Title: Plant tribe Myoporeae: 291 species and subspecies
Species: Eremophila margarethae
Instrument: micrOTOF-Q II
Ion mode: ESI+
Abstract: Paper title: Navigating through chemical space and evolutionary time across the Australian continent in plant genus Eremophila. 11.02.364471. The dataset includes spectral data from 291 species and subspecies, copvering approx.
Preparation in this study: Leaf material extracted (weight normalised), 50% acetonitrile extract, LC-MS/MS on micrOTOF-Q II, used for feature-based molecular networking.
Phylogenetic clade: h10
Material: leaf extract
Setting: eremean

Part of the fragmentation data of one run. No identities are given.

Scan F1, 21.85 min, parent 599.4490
149.130 11
163.148 13
229.156 14
229.189 11
247.167 11
263.204 15
273.186 47
273.264 10
274.188 18
274.258 13
291.194 100
292.197 28
309.204 8
599.455 11

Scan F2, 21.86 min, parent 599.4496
95.088 12
121.103 13
123.115 11
149.133 19
163.151 8
229.159 11
249.185 10
263.203 22
273.185 51
273.255 18
274.196 11
291.191 100
292.194 19
292.258 8

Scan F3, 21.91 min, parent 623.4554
135.115 15
159.116 16
175.112 13
255.212 15
283.205 38
284.204 12
285.215 12
287.239 27
288.240 14
301.218 100
302.215 19
303.232 36
305.248 24
319.228 26

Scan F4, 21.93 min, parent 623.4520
147.117 12
149.139 14
163.149 14
189.161 27
203.146 16
269.230 23
283.205 47
285.219 13
287.235 33
301.215 100
302.221 36
303.229 23
305.240 18
319.230 38

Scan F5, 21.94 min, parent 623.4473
149.133 14
159.120 20
161.131 12
175.118 13
189.162 14
269.228 14
283.202 51
284.205 10
287.237 39
301.216 100
302.218 22
303.230 18
305.249 16
319.223 19

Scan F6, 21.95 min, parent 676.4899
159.117 5
179.106 4
301.217 18
302.211 6
303.225 6
304.231 5
305.249 6
317.195 6
317.234 5
319.225 24
337.238 100
337.354 7
338.242 18
339.238 6

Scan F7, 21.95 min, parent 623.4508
109.102 11
149.132 10
163.146 16
175.112 9
189.166 12
269.225 11
283.205 48
284.208 10
287.236 36
301.214 100
302.219 24
303.231 23
305.251 15
319.228 26

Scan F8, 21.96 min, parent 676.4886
189.163 3
301.216 4
303.232 4
305.241 6
306.258 4
317.207 4
319.223 17
320.226 4
337.238 100
338.240 20
339.242 6

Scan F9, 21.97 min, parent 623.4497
163.147 13
189.168 18
269.227 18
273.217 13
283.206 55
285.221 12
287.237 37
288.242 12
301.215 100
302.216 22
303.230 29
304.230 12
305.250 14
319.225 24

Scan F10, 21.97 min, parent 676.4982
197.116 7
235.174 3
279.206 3
301.211 4
303.227 5
305.249 9
319.226 14
320.224 4
337.238 100
338.237 25
338.297 8
339.264 4
351.219 4

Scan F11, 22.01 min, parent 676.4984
301.219 8
305.249 6
319.225 14
321.242 3
335.218 4
337.236 100
338.242 22
351.224 7

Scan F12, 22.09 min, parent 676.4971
251.200 19
261.182 11
279.196 12
283.207 9
291.225 19
293.209 8
301.216 30
302.213 9
305.244 12
319.226 65
320.230 15
335.224 5
337.237 100
338.245 20

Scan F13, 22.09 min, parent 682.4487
257.218 24
319.332 35
338.234 25
339.233 28
357.310 24
359.213 24
377.236 100
377.358 28
378.228 23
379.292 25
680.556 25

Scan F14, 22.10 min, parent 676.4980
251.196 16
261.184 11
275.197 6
279.195 11
291.233 11
293.207 6
301.213 24
302.219 8
305.246 8
319.226 50
320.225 14
335.223 6
337.235 100
338.236 17

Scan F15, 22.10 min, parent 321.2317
81.070 28
93.070 14
95.087 23
105.070 32
107.087 34
119.086 35
121.101 19
147.118 32
159.118 15
161.133 100
163.147 30
173.130 21
187.152 15
303.225 14

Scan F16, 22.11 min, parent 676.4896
251.198 23
261.181 13
273.219 8
279.195 12
283.200 6
291.232 16
293.205 10
301.214 25
302.218 8
305.242 9
319.225 50
320.234 9
337.237 100
338.237 20

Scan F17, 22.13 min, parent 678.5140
251.203 16
261.183 17
262.180 12
279.183 9
283.205 15
291.229 22
301.219 27
302.220 16
305.249 9
319.228 70
320.231 20
337.236 100
338.240 42
339.241 11

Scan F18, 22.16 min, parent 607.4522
119.085 15
149.130 23
159.117 43
161.134 23
189.165 21
213.164 15
285.226 24
303.231 100
304.240 18
305.242 49
306.245 22
561.458 16
589.451 29
591.464 19

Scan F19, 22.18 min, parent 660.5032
251.195 22
261.186 14
262.193 9
291.235 9
301.219 29
302.221 9
303.229 12
303.275 14
319.221 61
320.221 13
321.236 12
322.242 9
337.237 100
338.240 29

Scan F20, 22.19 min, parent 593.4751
81.070 15
95.085 20
109.101 15
121.101 13
159.117 24
161.132 100
163.147 49
267.199 13
271.236 12
273.256 13
285.219 23
287.235 12
303.231 55
575.469 15

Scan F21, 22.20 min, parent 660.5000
149.128 9
251.211 11
261.187 21
273.217 12
279.198 15
291.233 10
301.213 50
301.266 18
304.227 10
317.214 9
319.226 76
321.240 20
337.237 100
338.242 19

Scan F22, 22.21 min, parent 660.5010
251.200 22
261.185 15
279.191 23
291.232 16
301.212 32
303.232 13
305.243 11
319.224 64
319.286 10
320.227 8
321.235 11
337.237 100
338.240 27
339.238 10

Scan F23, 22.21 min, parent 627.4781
109.100 26
149.132 30
161.132 17
163.147 26
217.194 15
255.210 20
273.219 32
273.252 29
301.216 100
302.220 23
303.233 17
319.227 68
320.232 23
591.469 14

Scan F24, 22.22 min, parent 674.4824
251.201 20
261.179 22
279.193 19
291.232 15
301.214 33
301.258 15
302.226 14
303.233 24
317.209 12
319.228 58
320.231 15
335.222 14
337.238 100
338.241 35

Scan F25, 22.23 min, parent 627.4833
95.084 19
107.086 24
109.100 17
149.133 20
163.146 27
255.219 19
273.220 35
273.255 37
283.206 19
301.218 100
302.216 18
303.229 21
319.231 56
320.229 15

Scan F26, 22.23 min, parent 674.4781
159.125 8
251.198 19
261.185 12
262.180 7
271.242 7
279.195 11
293.210 15
301.218 29
303.233 18
319.226 53
320.235 9
335.240 9
337.236 100
338.244 22

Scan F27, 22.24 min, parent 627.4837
121.102 17
163.145 22
175.151 15
189.159 14
255.206 29
273.259 39
275.231 12
283.207 15
301.218 100
302.226 21
303.233 22
319.228 59
320.236 11
591.488 12

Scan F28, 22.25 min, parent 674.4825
143.109 6
159.119 9
251.199 15
261.183 12
271.243 13
273.228 7
291.232 15
293.218 9
301.216 31
303.230 21
319.228 51
320.239 8
337.237 100
338.247 18

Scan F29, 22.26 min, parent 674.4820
251.202 15
261.181 8
271.238 22
273.219 10
279.198 13
291.230 20
293.210 9
301.219 28
303.234 19
304.238 9
319.225 51
320.227 10
337.236 100
338.239 33

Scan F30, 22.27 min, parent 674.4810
119.086 6
251.197 12
261.185 15
271.237 14
279.195 7
291.232 14
293.214 6
301.216 29
303.231 16
305.244 6
319.228 49
320.229 14
337.236 100
338.239 18
